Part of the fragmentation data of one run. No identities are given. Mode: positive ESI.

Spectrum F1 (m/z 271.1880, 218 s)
• 83.0810,34
• 95.0816,22
• 149.0599,20
• 165.0681,26
• 187.1487,30
• 193.1575,21
• 196.1402,24
• 201.0529,28
• 201.1645,21
• 222.1029,25
• 237.1517,27
• 240.1304,47
• 241.2313,36
• 249.1334,53
• 252.1009,21
• 255.1639,116
• 258.1357,32
• 271.1872,999

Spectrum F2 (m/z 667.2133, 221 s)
• 125.0581,43
• 213.1224,40
• 335.2203,41
• 337.1050,495
• 337.2202,43
• 337.2450,45
• 338.1065,178
• 350.2092,40
• 351.1783,51
• 353.1017,999
• 354.1057,139
• 595.3107,42
• 609.2479,66
• 634.3089,44
• 664.4222,42
• 665.3617,105
• 665.3884,159
• 665.4333,142

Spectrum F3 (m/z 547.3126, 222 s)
• 125.0920,142
• 171.1028,111
• 213.1141,185
• 233.0753,155
• 245.1443,113
• 333.1643,102
• 335.1823,146
• 337.1034,999
• 341.2036,137
• 359.2045,117
• 373.2193,172
• 387.2009,102
• 401.2178,117
• 511.2903,170
• 529.3068,144
• 544.3141,124
• 545.3118,248
• 545.3461,396

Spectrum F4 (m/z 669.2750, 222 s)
• 227.1401,63
• 279.8371,60
• 335.2253,59
• 337.1052,343
• 349.1979,76
• 351.1817,65
• 353.1007,387
• 353.1917,97
• 401.2378,63
• 429.2887,57
• 489.2176,95
• 609.2516,364
• 665.3760,69
• 665.4326,65
• 666.3165,128
• 666.4564,119
• 667.3360,266
• 669.2751,999

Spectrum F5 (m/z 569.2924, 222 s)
• 170.1175,57
• 225.1136,56
• 251.1219,49
• 265.1390,83
• 298.1873,47
• 299.0887,64
• 301.1055,46
• 353.0938,52
• 381.1778,81
• 385.1881,46
• 409.1829,52
• 409.2204,53
• 535.3583,49
• 565.3707,68
• 566.3762,462
• 567.3107,319
• 567.3808,145
• 569.2931,999

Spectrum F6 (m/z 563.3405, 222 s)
• 163.0734,65
• 227.1278,88
• 337.1060,87
• 373.1853,115
• 373.2229,108
• 385.3237,68
• 389.1864,61
• 389.2235,86
• 415.2334,115
• 423.2673,63
• 447.2776,69
• 448.2658,64
• 505.3101,64
• 506.3187,59
• 545.3352,64
• 547.3521,56
• 560.3329,185
• 561.3423,999

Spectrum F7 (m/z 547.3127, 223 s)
• 227.1276,353
• 231.1193,261
• 245.1356,378
• 337.1037,999
• 338.1070,231
• 341.1973,368
• 359.2026,188
• 369.2258,183
• 373.2204,336
• 387.2028,219
• 387.2404,175
• 411.2782,219
• 511.2938,200
• 529.3013,431
• 545.2672,373
• 545.3046,526
• 545.3502,370
• 547.3154,380

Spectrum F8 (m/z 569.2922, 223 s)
• 183.0719,46
• 211.1304,67
• 227.1709,66
• 341.2004,47
• 353.0974,140
• 369.2202,77
• 381.1862,62
• 516.7292,46
• 551.2996,83
• 552.3202,45
• 553.3448,62
• 565.3683,61
• 566.3001,46
• 566.3719,475
• 567.2476,76
• 567.3122,274
• 567.3784,307
• 569.2911,999

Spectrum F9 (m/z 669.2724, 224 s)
• 227.1408,31
• 337.1049,606
• 337.1980,70
• 338.1069,117
• 353.0986,433
• 354.1043,144
• 355.1093,30
• 370.1714,31
• 429.1890,67
• 489.2028,52
• 549.2302,152
• 609.2516,167
• 610.2506,99
• 666.4230,43
• 667.3241,83
• 667.3605,61
• 667.3967,54
• 669.2717,999

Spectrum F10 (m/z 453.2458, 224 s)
• 125.0899,64
• 141.0872,50
• 162.1064,81
• 164.1159,47
• 173.1081,59
• 277.1541,62
• 292.1904,49
• 327.1472,49
• 351.2145,64
• 365.1075,51
• 391.2366,58
• 422.2000,76
• 450.2896,72
• 450.3441,62
• 451.1717,62
• 451.2321,245
• 451.2683,310
• 453.2451,999

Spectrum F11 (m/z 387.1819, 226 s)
• 105.0666,999
• 106.0740,73
• 121.0630,239
• 125.0959,95
• 129.0736,67
• 153.0392,69
• 159.1163,62
• 164.9894,69
• 183.0984,67
• 207.1404,80
• 259.0848,82
• 267.1180,65
• 271.1778,73
• 281.1178,90
• 354.2269,69
• 385.1562,149
• 385.3048,67
• 387.1779,233

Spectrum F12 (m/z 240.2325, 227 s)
• 83.0471,23
• 99.0707,49
• 105.0329,33
• 107.0805,18
• 109.1003,25
• 113.0553,21
• 133.0824,39
• 135.1184,19
• 143.1068,20
• 157.0910,30
• 163.0748,215
• 183.0626,21
• 205.1332,26
• 215.1118,21
• 216.1692,25
• 231.0553,21
• 236.0960,22
• 240.2321,999

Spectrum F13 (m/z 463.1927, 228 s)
• 83.0809,27
• 137.0972,28
• 155.1056,46
• 161.1351,28
• 177.0836,36
• 177.1146,28
• 243.0782,43
• 261.1115,31
• 275.1636,32
• 280.2432,37
• 341.1534,47
• 347.1073,36
• 402.2640,28
• 460.3231,79
• 461.1694,40
• 461.2643,118
• 461.3264,78
• 463.1938,999

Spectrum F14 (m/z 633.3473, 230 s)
• 171.1023,168
• 189.1129,308
• 227.1326,460
• 280.2358,229
• 280.2639,301
• 298.2739,256
• 316.2847,999
• 337.1034,157
• 397.2203,200
• 398.2224,164
• 399.2350,265
• 415.2378,310
• 428.2329,157
• 445.2429,438
• 569.3282,202
• 595.3312,222
• 631.3378,314
• 631.4048,229

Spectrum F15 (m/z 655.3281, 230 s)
• 155.1076,98
• 165.0896,92
• 221.1456,96
• 227.1310,104
• 297.1380,102
• 337.1040,648
• 337.2032,131
• 337.2351,221
• 338.1089,533
• 355.1758,125
• 425.2257,106
• 451.2356,131
• 455.3039,92
• 634.4623,123
• 652.3621,306
• 652.4138,125
• 653.3482,839
• 655.3283,999

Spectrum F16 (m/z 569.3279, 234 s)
• 171.1127,73
• 227.1264,75
• 245.1063,96
• 245.1410,68
• 261.1103,71
• 291.2029,79
• 335.0857,89
• 369.2330,75
• 399.2435,114
• 409.2206,69
• 475.2303,73
• 551.3212,93
• 566.2606,78
• 566.3741,447
• 567.2880,215
• 567.3073,260
• 567.3515,217
• 569.3229,999

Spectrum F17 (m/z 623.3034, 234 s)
• 331.9566,49
• 337.1062,67
• 393.9714,93
• 455.9908,56
• 476.0000,54
• 477.9905,109
• 540.0067,326
• 541.0060,51
• 558.0186,94
• 620.3862,57
• 621.3619,74
• 621.4066,142
• 623.3033,999

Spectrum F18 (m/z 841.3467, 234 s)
• 143.0805,34
• 143.1045,45
• 395.2391,34
• 477.2854,36
• 509.2292,35
• 520.7131,40
• 524.2830,42
• 661.2734,48
• 711.5722,39
• 721.3046,59
• 781.3338,185
• 782.3337,171
• 836.5854,41
• 837.4106,60
• 839.4296,59
• 839.4702,42
• 839.5359,49
• 841.3442,999

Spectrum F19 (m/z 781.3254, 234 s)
• 147.1128,43
• 184.0757,54
• 245.0837,42
• 245.1428,51
• 279.1749,49
• 319.2350,41
• 363.1657,46
• 397.2267,47
• 455.1756,41
• 541.2186,42
• 661.2838,57
• 721.3057,170
• 777.3721,43
• 777.4503,78
• 778.4458,45
• 779.3978,88
• 779.4388,63
• 781.3262,999

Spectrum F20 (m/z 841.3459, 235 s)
• 121.0613,18
• 167.1088,23
• 279.1812,24
• 339.2014,32
• 399.2215,19
• 481.2209,20
• 628.0563,19
• 714.4576,17
• 721.3028,62
• 781.3273,160
• 782.3235,53
• 783.3235,24
• 837.4120,20
• 838.3708,16
• 838.4259,19
• 839.3363,19
• 839.4698,32
• 841.3436,999

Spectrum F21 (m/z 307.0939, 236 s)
• 93.0660,136
• 111.0759,108
• 133.0823,75
• 139.0679,68
• 226.1187,75
• 228.0998,93
• 235.2046,73
• 245.0708,148
• 248.1123,103
• 261.1844,128
• 263.0808,460
• 271.1684,78
• 273.1821,106
• 285.0584,73
• 290.1937,86
• 291.1997,113
• 305.1539,141
• 307.0954,999

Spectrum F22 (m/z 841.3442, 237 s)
• 279.1775,24
• 304.1608,19
• 459.2382,21
• 601.2584,47
• 661.2840,19
• 662.2765,26
• 721.2958,65
• 722.3030,26
• 781.3215,237
• 782.3236,53
• 783.3373,23
• 822.4217,23
• 837.4326,23
• 837.4799,22
• 838.5189,25
• 839.3244,21
• 839.5053,23
• 841.3429,999

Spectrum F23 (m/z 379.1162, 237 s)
• 111.0807,77
• 111.1166,80
• 156.1141,87
• 165.0903,100
• 218.0543,82
• 221.0793,80
• 221.1055,90
• 231.1138,85
• 232.1207,87
• 245.1432,82
• 255.1471,105
• 281.1682,87
• 343.2287,95
• 367.1047,102
• 373.1547,110
• 377.1883,140
• 377.2317,217
• 379.1137,999

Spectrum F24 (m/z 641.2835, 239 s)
• 97.0618,40
• 163.1120,45
• 205.1234,49
• 227.1279,155
• 245.0633,41
• 263.0751,42
• 453.1786,364
• 471.1848,112
• 481.2839,47
• 569.3296,39
• 607.3890,38
• 623.3436,41
• 625.3156,46
• 638.3140,69
• 638.3983,42
• 639.2951,52
• 639.3347,124
• 641.2820,999

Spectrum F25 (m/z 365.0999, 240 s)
• 113.0512,24
• 152.9948,39
• 162.9743,51
• 169.0882,30
• 180.9861,212
• 181.9904,26
• 195.0948,30
• 205.0872,33
• 205.1565,24
• 218.0868,30
• 223.1297,34
• 237.0472,35
• 316.1773,25
• 329.2044,28
• 334.1302,45
• 345.2409,25
• 363.2158,47
• 365.1040,999

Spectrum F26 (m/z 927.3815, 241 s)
• 247.1451,20
• 268.2631,39
• 316.2898,18
• 365.2136,20
• 437.1947,54
• 438.1960,32
• 486.2699,20
• 509.2108,25
• 511.3336,17
• 687.2953,16
• 688.2986,18
• 747.3318,31
• 807.3350,62
• 867.3595,154
• 868.3649,79
• 869.3613,20
• 925.5292,37
• 927.3799,999

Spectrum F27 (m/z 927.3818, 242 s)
• 167.0834,13
• 235.1310,13
• 331.1341,13
• 491.2798,14
• 567.2602,15
• 581.2415,15
• 613.2792,18
• 747.3130,26
• 748.3121,14
• 807.3392,44
• 867.3683,134
• 868.3632,50
• 923.4255,14
• 923.5266,34
• 924.4641,13
• 924.5389,13
• 925.4913,23
• 927.3812,999

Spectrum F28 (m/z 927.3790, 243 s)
• 184.0714,24
• 365.2208,26
• 425.2339,25
• 515.2733,19
• 613.1885,17
• 627.2721,17
• 628.2756,24
• 747.3174,18
• 773.4805,17
• 797.6814,22
• 801.2678,18
• 807.3353,41
• 808.3412,23
• 867.3644,97
• 868.3619,90
• 923.4850,20
• 925.5418,20
• 927.3814,999

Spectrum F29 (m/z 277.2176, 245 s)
• 95.0832,107
• 125.0915,111
• 127.1070,114
• 137.0905,97
• 137.1276,178
• 141.1269,137
• 145.0998,94
• 151.1417,117
• 159.1152,104
• 161.0964,171
• 163.1423,94
• 166.0846,94
• 227.0144,134
• 231.2140,144
• 233.0748,97
• 249.2279,101
• 259.2168,101
• 277.2183,999

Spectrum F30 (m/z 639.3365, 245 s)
• 277.2150,45
• 295.2277,43
• 322.2090,30
• 324.1420,31
• 331.1559,38
• 335.1851,47
• 335.2242,93
• 425.2482,27
• 437.2209,28
• 451.2419,50
• 452.2273,40
• 469.2454,27
• 600.3657,35
• 636.3285,29
• 636.3773,39
• 636.4345,71
• 637.3571,168
• 639.3340,999

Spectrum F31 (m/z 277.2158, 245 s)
• 79.0495,105
• 85.0984,138
• 91.0503,85
• 121.0993,177
• 147.1178,89
• 149.0600,115
• 151.1102,89
• 171.0336,89
• 175.0958,105
• 175.1492,95
• 204.0774,99
• 233.2238,99
• 238.1403,99
• 241.0633,89
• 249.1841,92
• 253.1246,95
• 256.1495,118
• 277.2195,999

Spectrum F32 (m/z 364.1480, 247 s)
• 99.0430,458
• 149.0561,361
• 163.0706,444
• 191.1435,375
• 201.1492,430
• 205.1174,333
• 211.0900,361
• 218.1485,402
• 225.1565,486
• 236.1753,375
• 237.1064,416
• 241.1987,361
• 283.1862,402
• 287.2001,402
• 323.1246,999
• 341.1333,764
• 347.2004,347
• 362.2966,486

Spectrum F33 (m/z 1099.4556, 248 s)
• 193.1135,28
• 207.1230,17
• 531.3260,20
• 619.2934,28
• 630.0206,18
• 702.5533,20
• 739.3281,18
• 800.4089,17
• 831.3750,24
• 919.3717,23
• 979.4338,18
• 1020.4523,17
• 1039.4519,61
• 1040.4374,48
• 1069.3685,24
• 1070.0405,19
• 1097.5792,22
• 1099.4529,999

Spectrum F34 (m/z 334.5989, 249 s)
• 105.0306,266
• 149.0580,999
• 150.0620,225
• 160.9888,70
• 179.0003,95
• 197.0114,77
• 215.0246,49
• 267.0566,84
• 273.0776,45
• 285.0623,40

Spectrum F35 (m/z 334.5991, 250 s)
• 105.0311,257
• 149.0582,999
• 150.0616,361
• 151.0639,46
• 160.9915,35
• 179.0022,39
• 197.0123,84
• 215.0240,65
• 267.0540,37
• 273.0768,52
• 285.0641,53

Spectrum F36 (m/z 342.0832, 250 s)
• 105.0302,805
• 106.0324,89
• 149.0583,999
• 150.0615,64
• 163.0752,79
• 200.9872,39
• 212.9851,45
• 220.9889,67
• 238.9984,193
• 265.0164,204
• 281.0327,75
• 283.0275,778
• 284.0307,80
• 285.0336,63
• 340.1145,78
• 342.0858,164

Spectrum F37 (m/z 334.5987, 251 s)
• 105.0303,271
• 149.0580,999
• 150.0618,289
• 160.9900,56
• 179.0005,82
• 197.0114,85
• 215.0230,111
• 249.0450,38
• 267.0529,73
• 273.0764,39
• 285.0660,72

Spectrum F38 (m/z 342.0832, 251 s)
• 105.0308,885
• 106.0352,70
• 149.0583,999
• 150.0631,50
• 163.0735,120
• 182.9749,48
• 194.9739,43
• 200.9844,45
• 212.9850,37
• 239.0013,140
• 240.0053,44
• 265.0168,199
• 281.0277,47
• 283.0271,805
• 284.0328,37
• 285.0337,58
• 340.1131,144
• 342.0820,178

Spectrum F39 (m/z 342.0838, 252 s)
• 105.0306,839
• 106.0344,114
• 149.0587,999
• 150.0607,102
• 163.0741,312
• 182.9739,53
• 220.9876,77
• 239.0021,160
• 240.0022,54
• 265.0187,233
• 279.2312,54
• 281.0305,96
• 283.0263,888
• 284.0322,140
• 285.0266,109
• 287.0208,72
• 340.1125,177
• 342.0829,168

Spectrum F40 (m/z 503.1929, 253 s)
• 149.0580,999
• 150.0608,72
• 193.0842,158
• 293.1051,130
• 337.1326,78
• 501.2816,32

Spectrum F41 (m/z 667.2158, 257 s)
• 89.0565,46
• 337.0630,51
• 337.1059,999
• 337.2360,114
• 338.1094,210
• 339.1111,36
• 351.1823,69
• 353.0805,39
• 353.0988,53
• 353.1953,42
• 353.2405,39
• 371.2204,70
• 373.2309,39
• 435.2340,39
• 511.1598,47
• 665.2582,44
• 665.3860,115
• 665.4291,56

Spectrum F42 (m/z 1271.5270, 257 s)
• 333.1877,16
• 530.2939,11
• 681.4082,11
• 971.4384,18
• 1032.4506,16
• 1091.4868,12
• 1115.9232,11
• 1151.4836,27
• 1152.3802,10
• 1153.2764,10
• 1211.5010,54
• 1212.5117,32
• 1213.5300,16
• 1267.5643,12
• 1268.4636,13
• 1269.4623,13
• 1269.7184,11
• 1271.5248,999

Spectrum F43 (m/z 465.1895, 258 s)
• 123.0409,94
• 149.0575,66
• 169.0923,64
• 195.0898,55
• 233.0197,54
• 282.1829,59
• 285.0293,64
• 285.2212,82
• 367.1962,66
• 381.2841,61
• 429.2625,108
• 429.3059,59
• 446.3097,82
• 447.3026,55
• 462.2441,114
• 462.2767,78
• 463.2690,206
• 465.1890,999

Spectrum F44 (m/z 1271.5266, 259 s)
• 337.0938,13
• 348.2067,20
• 495.1620,14
• 552.4037,14
• 573.3380,20
• 618.8787,13
• 644.2473,16
• 824.8489,16
• 855.4055,14
• 880.4598,14
• 1091.4901,25
• 1151.4728,38
• 1153.8550,14
• 1211.4918,44
• 1212.4890,27
• 1229.6449,24
• 1267.5737,19
• 1271.5239,999

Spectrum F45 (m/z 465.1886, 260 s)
• 169.0511,60
• 203.1774,55
• 233.0757,88
• 239.1023,55
• 245.1388,55
• 274.1493,66
• 277.2183,60
• 292.0569,62
• 303.0579,73
• 319.1935,102
• 399.2941,59
• 446.7116,66
• 449.2767,55
• 462.2527,64
• 462.4222,81
• 463.1728,74
• 463.2723,311
• 465.1879,999

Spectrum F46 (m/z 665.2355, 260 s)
• 333.2088,33
• 337.1051,688
• 338.1072,142
• 351.1209,999
• 352.1257,302
• 353.1287,56
• 663.4189,30

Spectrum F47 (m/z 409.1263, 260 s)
• 84.0835,37
• 97.0355,39
• 129.0097,37
• 140.1199,55
• 145.1040,39
• 163.1068,37
• 170.1074,43
• 221.1507,37
• 289.1907,44
• 292.2404,37
• 339.1169,45
• 384.0237,40
• 392.7690,47
• 405.1568,40
• 406.2565,40
• 407.1473,65
• 407.2408,160
• 409.1267,999

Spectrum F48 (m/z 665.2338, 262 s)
• 89.0581,41
• 146.0897,42
• 227.1341,31
• 331.1891,41
• 335.2225,38
• 337.1052,774
• 338.1067,116
• 339.1060,32
• 351.1220,999
• 351.2492,31
• 352.1242,260
• 355.1476,34
• 645.3301,39
• 662.4196,32
• 663.2616,50
• 663.4327,154

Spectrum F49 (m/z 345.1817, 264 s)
• 105.0284,33
• 145.0681,46
• 155.1126,44
• 159.1245,39
• 163.0757,305
• 164.0730,46
• 173.0862,32
• 197.0952,36
• 216.8371,41
• 233.0549,36
• 235.0860,37
• 262.1078,44
• 289.1216,113
• 326.1854,41
• 327.2105,46
• 330.2478,33
• 343.1865,40
• 345.1841,999

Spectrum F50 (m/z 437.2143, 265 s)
• 191.1075,110
• 245.1251,70
• 296.1570,70
• 298.1488,101
• 301.2120,75
• 317.2061,80
• 334.1766,72
• 341.2202,70
• 355.2677,84
• 367.1816,87
• 385.1477,96
• 393.3125,94
• 400.2959,75
• 435.2196,77
• 435.2730,515
• 435.3133,138
• 435.3477,101
• 437.2173,999

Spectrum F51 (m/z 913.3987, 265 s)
• 164.1127,108
• 178.0817,111
• 295.1721,121
• 304.1847,93
• 319.0984,91
• 337.1021,101
• 415.2144,234
• 693.3487,91
• 740.2787,118
• 853.3881,209
• 896.5870,96
• 909.4947,146
• 909.5458,154
• 909.6064,143
• 911.5123,239
• 911.5834,138
• 911.6981,93
• 913.3922,999

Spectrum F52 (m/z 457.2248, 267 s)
• 105.0308,136
• 149.0569,503
• 150.0591,138
• 159.0833,87
• 211.1107,89
• 217.1516,100
• 229.1274,93
• 247.1343,999
• 248.1350,102
• 265.1432,748
• 266.1630,93
• 291.1620,734
• 292.1642,107
• 397.3043,125
• 438.3127,120
• 440.3504,131
• 455.2739,118
• 455.3460,247

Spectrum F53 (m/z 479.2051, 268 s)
• 89.0559,43
• 133.1001,67
• 139.0442,42
• 149.0569,124
• 155.0928,42
• 185.0969,59
• 189.1125,43
• 245.1441,48
• 247.1268,46
• 277.1489,60
• 291.1887,67
• 336.6950,44
• 348.1183,74
• 423.3812,42
• 459.2780,71
• 477.2831,197
• 477.3189,107
• 479.2054,999

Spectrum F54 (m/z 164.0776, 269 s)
• 105.0301,999
• 106.0328,147
• 164.0771,299

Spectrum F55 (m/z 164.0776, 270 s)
• 105.0319,999
• 142.0283,32
• 146.1048,37
• 164.0778,366

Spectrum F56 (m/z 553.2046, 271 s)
• 89.0562,11
• 105.0310,12
• 146.0954,11
• 149.0579,209
• 150.0618,23
• 177.1069,20
• 193.0836,80
• 233.0760,13
• 251.0664,14
• 333.0934,63
• 549.8133,14
• 550.3240,26
• 551.2622,14
• 551.3246,55
• 551.4050,19
• 551.5650,54
• 551.6582,20
• 553.2039,999

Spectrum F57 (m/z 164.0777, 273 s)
• 105.0304,999
• 106.0341,103
• 164.0779,302

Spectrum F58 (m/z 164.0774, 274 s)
• 105.0305,999
• 106.0342,106
• 164.0776,378

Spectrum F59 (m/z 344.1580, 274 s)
• 105.0305,146
• 163.0742,999
• 164.0775,102

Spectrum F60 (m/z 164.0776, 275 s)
• 105.0306,999
• 106.0341,104
• 164.0775,425

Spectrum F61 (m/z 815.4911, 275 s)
• 87.0397,21
• 89.0566,51
• 133.0842,53
• 166.0878,16
• 177.1122,49
• 188.1019,21
• 210.1176,16
• 221.1394,22
• 243.1524,29
• 247.2034,28
• 265.1641,15
• 291.2318,34
• 804.5031,14
• 812.4752,29
• 812.5350,15
• 813.0073,187
• 813.5095,166
• 815.4862,999

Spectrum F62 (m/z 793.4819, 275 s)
• 87.0400,17
• 89.0563,66
• 133.0845,92
• 155.0983,21
• 166.0904,25
• 177.1104,55
• 188.1026,19
• 210.1182,20
• 221.1377,34
• 243.1493,19
• 247.2057,42
• 291.2307,51
• 309.1925,21
• 451.2315,17
• 790.4626,38
• 790.9922,217
• 791.4944,171
• 793.4741,999

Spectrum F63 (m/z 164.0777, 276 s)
• 105.0304,999
• 106.0336,125
• 164.0776,435

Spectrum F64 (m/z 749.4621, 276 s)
• 87.0405,133
• 89.0563,335
• 121.0622,79
• 131.0690,95
• 133.0838,505
• 155.0980,92
• 165.0909,98
• 175.0948,110
• 177.1105,428
• 199.1259,176
• 221.1374,325
• 243.1526,146
• 247.2070,184
• 265.1645,197
• 291.2325,295
• 746.4338,335
• 746.9688,999
• 747.4694,697

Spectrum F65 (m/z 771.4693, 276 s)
• 87.0402,25
• 89.0567,55
• 131.0693,17
• 133.0847,100
• 155.0997,22
• 175.0930,16
• 177.1111,63
• 188.1011,16
• 199.1246,22
• 221.1382,37
• 247.2037,23
• 265.1654,28
• 291.2325,44
• 451.2334,18
• 768.4520,41
• 768.9792,160
• 769.4843,137
• 771.4600,999

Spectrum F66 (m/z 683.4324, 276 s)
• 87.0406,212
• 89.0563,471
• 133.0838,999
• 155.0975,278
• 165.0896,226
• 177.1114,854
• 199.1258,220
• 221.1388,600
• 243.1507,354
• 247.2054,328
• 265.1650,212
• 291.2325,540
• 365.1363,337
• 366.1418,260
• 680.3986,353
• 680.9300,893
• 681.4313,615
• 681.9295,316

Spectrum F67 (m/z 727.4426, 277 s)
• 87.0405,23
• 89.0556,47
• 133.0833,86
• 155.0984,20
• 166.0892,21
• 177.1110,63
• 221.1405,34
• 232.1268,14
• 243.1512,18
• 247.2054,24
• 265.1664,18
• 291.2340,28
• 451.2315,13
• 716.4467,19
• 724.4282,29
• 724.9526,150
• 725.4517,122
• 727.4346,999

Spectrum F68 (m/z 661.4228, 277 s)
• 89.0560,548
• 133.0838,723
• 155.0984,305
• 165.0897,143
• 177.1121,700
• 188.1040,117
• 199.1246,301
• 221.1378,442
• 243.1507,206
• 247.2067,234
• 265.1637,142
• 291.2332,333
• 365.1356,999
• 366.1390,150
• 658.3822,180
• 658.9137,433
• 659.4191,437
• 659.9111,120

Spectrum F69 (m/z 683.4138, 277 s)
• 89.0554,48
• 124.0790,19
• 133.0842,89
• 165.0908,17
• 177.1127,70
• 199.1239,29
• 221.1381,40
• 243.1525,26
• 247.2055,20
• 265.1641,26
• 291.2314,39
• 365.1349,41
• 366.1400,18
• 672.9130,18
• 680.3973,39
• 680.9297,118
• 681.4308,97
• 683.4086,999

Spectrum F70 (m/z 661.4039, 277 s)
• 89.0559,58
• 121.0616,18
• 131.0678,20
• 133.0835,106
• 155.0970,26
• 166.0878,23
• 177.1115,84
• 199.1249,26
• 221.1370,36
• 243.1514,34
• 247.2046,30
• 291.2310,45
• 365.1370,68
• 650.4039,22
• 658.3846,32
• 658.9177,116
• 659.4181,84
• 661.3949,999

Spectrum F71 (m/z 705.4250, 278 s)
• 89.0556,35
• 133.0837,44
• 177.1108,33
• 221.1387,36
• 365.1364,999
• 366.1399,210
• 702.9451,96
• 703.4412,56
• 705.4217,601

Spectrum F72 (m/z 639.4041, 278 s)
• 87.0415,166
• 89.0559,563
• 121.0615,206
• 124.0793,205
• 133.0842,999
• 155.0961,218
• 165.0896,202
• 166.0896,193
• 177.1106,535
• 188.1037,155
• 199.1237,316
• 221.1388,464
• 243.1504,203
• 247.2057,287
• 291.2336,305
• 636.3723,319
• 636.9039,637
• 637.4051,602

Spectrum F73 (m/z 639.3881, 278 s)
• 89.0566,47
• 124.0785,17
• 133.0842,116
• 155.0983,28
• 165.0890,30
• 177.1111,80
• 199.1254,38
• 221.1382,51
• 243.1530,25
• 247.2053,19
• 265.1666,23
• 291.2307,37
• 628.3904,28
• 628.8886,20
• 636.3742,38
• 636.9042,139
• 637.4048,83
• 639.3824,999

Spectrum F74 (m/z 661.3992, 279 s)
• 80.0497,19
• 89.0558,69
• 121.0645,19
• 133.0838,72
• 155.0985,25
• 166.0903,24
• 177.1115,91
• 199.1254,21
• 221.1375,35
• 243.1566,23
• 247.2045,19
• 291.2330,48
• 365.1374,84
• 366.1370,24
• 658.3800,39
• 658.9165,87
• 659.4182,108
• 661.3948,999

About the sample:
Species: Homo sapiens
Acquired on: maXis
Sample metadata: material: skin; clinical group: healthy
Dataset: DrugMetabolism
Repository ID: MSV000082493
